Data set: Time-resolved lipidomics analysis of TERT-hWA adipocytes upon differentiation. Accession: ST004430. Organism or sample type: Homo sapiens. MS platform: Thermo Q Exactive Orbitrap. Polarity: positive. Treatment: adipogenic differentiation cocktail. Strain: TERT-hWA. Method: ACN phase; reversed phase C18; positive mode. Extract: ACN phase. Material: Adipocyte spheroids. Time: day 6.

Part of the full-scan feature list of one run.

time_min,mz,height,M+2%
1.22,342.790,3.3e4,-
1.22,271.227,3.3e4,-
1.22,480.728,2.5e4,-
1.22,364.306,2.5e4,-
1.27,446.266,1.4e5,-
1.27,342.264,1.2e5,-
1.27,282.835,9.8e4,-
1.27,352.285,9.3e4,-
1.27,294.241,8.9e4,-
1.27,447.261,8.4e4,-
1.27,270.243,7.7e4,-
1.27,254.248,7.2e4,-
1.27,316.248,6.6e4,-
1.27,329.209,6.5e4,-
1.27,332.243,6.1e4,-
1.27,257.211,4.9e4,-
1.27,317.316,4.7e4,-
1.27,271.170,4.5e4,-
1.27,370.295,3.9e4,-
1.27,292.226,3.6e4,-
1.27,466.740,2.9e4,-
1.27,360.238,2.6e4,-
1.31,285.185,1.1e5,-
1.31,330.264,6.8e4,-
1.31,251.128,6.7e4,-
1.31,328.248,6.3e4,-
1.31,283.190,5.9e4,-
1.31,283.226,4.2e4,-
1.31,315.301,3.9e4,-
1.31,307.226,3.6e4,-
1.31,386.291,2.8e4,-
1.36,253.180,1.5e5,-
1.36,325.199,7.5e4,-
1.36,368.280,6.9e4,-
1.36,323.221,6.9e4,-
1.36,370.259,6.9e4,-
1.36,350.269,6.6e4,-
1.36,305.211,5.9e4,-
1.36,328.082,5.0e4,-
1.36,358.295,4.4e4,-
1.36,346.295,3.3e4,-
1.36,326.269,2.9e4,-
1.36,336.852,2.8e4,-
1.36,374.254,2.8e4,-
1.36,604.791,2.4e4,-
1.41,376.306,9.4e4,-
1.41,521.328,8.6e4,-
1.41,337.235,8.2e4,-
1.41,356.243,7.5e4,-
1.41,348.825,5.8e4,-
1.41,280.248,4.9e4,-
1.41,345.240,4.5e4,-
1.41,343.132,4.1e4,-
1.41,422.769,3.5e4,-
1.41,476.769,2.0e4,-
1.45,287.201,6.7e4,-
1.45,316.285,5.6e4,-
1.45,332.259,4.8e4,-
1.45,328.285,3.9e4,-
1.45,398.290,2.7e4,-
1.45,352.825,2.5e4,-
1.50,277.180,1.2e5,-
1.50,266.212,8.4e4,-
1.50,293.210,7.2e4,-
1.50,278.893,6.3e4,-
1.50,364.285,5.0e4,-
1.50,366.300,3.1e4,-
1.50,277.216,2.1e4,-
1.50,326.254,1.9e4,-
1.54,384.275,1.3e5,-
1.54,339.217,1.3e5,-
1.54,271.115,4.8e4,-
1.54,404.839,3.0e4,-
1.54,468.260,2.3e4,-
1.54,474.772,2.2e4,-
1.54,309.242,2.0e4,-
1.54,376.233,1.9e4,-
1.59,307.188,1.4e5,-
1.59,382.259,8.9e4,-
1.59,327.157,5.5e4,-
1.59,337.201,4.8e4,-
1.59,278.212,3.7e4,-
1.59,340.285,3.0e4,-
1.59,284.838,2.3e4,-
1.59,481.357,1.7e4,-
1.59,258.243,1.7e4,-
1.63,280.890,2.2e4,-
1.63,420.260,2.0e4,-
1.68,357.147,1.1e5,-
1.68,372.275,7.8e4,-
1.68,251.201,6.9e4,-
1.68,330.170,6.7e4,-
1.68,368.316,4.6e4,-
1.68,425.135,4.0e4,-
1.68,261.222,2.8e4,-
1.68,499.079,2.7e4,-
1.68,296.863,2.3e4,-
1.72,288.254,8.2e4,-
1.72,412.306,5.9e4,-
1.72,286.274,4.7e4,-
1.72,414.868,4.6e4,-
1.72,415.106,3.9e4,-
1.72,477.097,3.4e4,-
1.72,289.179,3.3e4,-
1.72,290.233,3.3e4,-
1.72,368.810,2.7e4,-
1.72,331.225,2.6e4,-
1.72,326.233,2.4e4,-
1.76,262.181,8.2e4,-
1.76,529.383,7.7e4,-
1.76,294.264,6.3e4,-
1.76,314.305,5.0e4,-
1.76,256.300,3.1e4,-
1.76,420.812,2.6e4,-
1.76,284.207,2.1e4,-
1.76,416.374,1.9e4,-
1.76,257.211,1.7e4,-
1.81,489.358,1.2e5,-
1.81,576.411,1.1e5,-
1.81,507.370,1.1e5,-
1.81,334.274,3.3e4,-
1.81,322.273,3.0e4,-
1.81,319.285,3.0e4,-
1.85,504.321,1.4e5,-
1.85,548.347,1.3e5,-
1.85,460.294,1.3e5,-
1.85,324.253,1.2e5,-
1.85,532.385,1.1e5,-
1.85,488.325,7.3e4,-
1.85,289.216,6.5e4,-
1.85,542.325,5.2e4,-
1.85,362.853,5.2e4,-
1.85,572.438,5.0e4,-
1.85,346.880,4.6e4,-
1.85,366.264,4.2e4,-
1.85,273.221,3.4e4,-
1.85,339.252,3.0e4,-
1.85,382.837,2.9e4,-
1.85,273.861,2.2e4,-
1.85,321.205,2.0e4,-
1.85,394.296,2.0e4,-
1.90,342.168,1.0e5,-
1.90,262.888,1.0e5,-
1.90,864.626,9.4e4,-
1.90,310.202,8.7e4,-
1.90,528.411,7.5e4,-
1.90,265.144,7.1e4,-
1.90,294.866,6.8e4,-
1.90,352.248,6.1e4,-
1.90,364.810,5.8e4,-
1.90,350.822,4.9e4,-
1.90,338.232,3.8e4,-
1.90,448.319,3.3e4,-
1.90,392.265,2.7e4,-
1.90,285.131,2.4e4,-
1.90,292.212,1.9e4,-
1.94,488.359,1.2e5,-
1.94,318.243,9.8e4,-
1.94,281.173,9.0e4,-
1.94,318.300,8.2e4,-
1.94,484.385,6.9e4,-
1.94,276.217,5.6e4,-
1.94,702.501,4.8e4,-
1.94,374.327,3.5e4,-
1.94,424.306,3.0e4,-
1.94,300.822,2.6e4,-
1.94,420.825,2.4e4,-
1.94,430.854,2.2e4,-
1.94,285.243,2.1e4,-
1.99,320.258,1.2e5,-
1.99,444.332,9.4e4,-
1.99,658.474,7.8e4,-
1.99,440.359,7.1e4,-
1.99,317.210,2.8e4,-
1.99,620.776,1.8e4,-
2.03,614.448,1.0e5,-
2.03,400.306,8.6e4,-
2.03,396.332,6.2e4,-
2.03,372.311,5.2e4,-
2.03,378.901,1.8e4,-
2.07,398.290,1.4e5,-
2.07,275.237,9.7e4,-
2.07,331.226,6.9e4,-
2.07,294.878,3.6e4,-
2.07,335.279,2.8e4,-
2.07,366.322,2.2e4,-
2.07,356.316,2.2e4,-
2.12,352.306,1.2e5,-
2.12,468.309,9.6e4,-
2.12,371.163,7.0e4,-
2.12,766.532,6.9e4,-
2.12,439.151,3.3e4,-
2.12,267.232,2.6e4,-
2.12,394.259,2.4e4,-
2.12,386.327,2.3e4,-
2.16,722.505,1.3e5,-
2.16,309.283,5.5e4,-
2.16,514.878,2.7e4,-
2.21,390.285,1.3e5,-
2.21,418.259,1.3e5,-
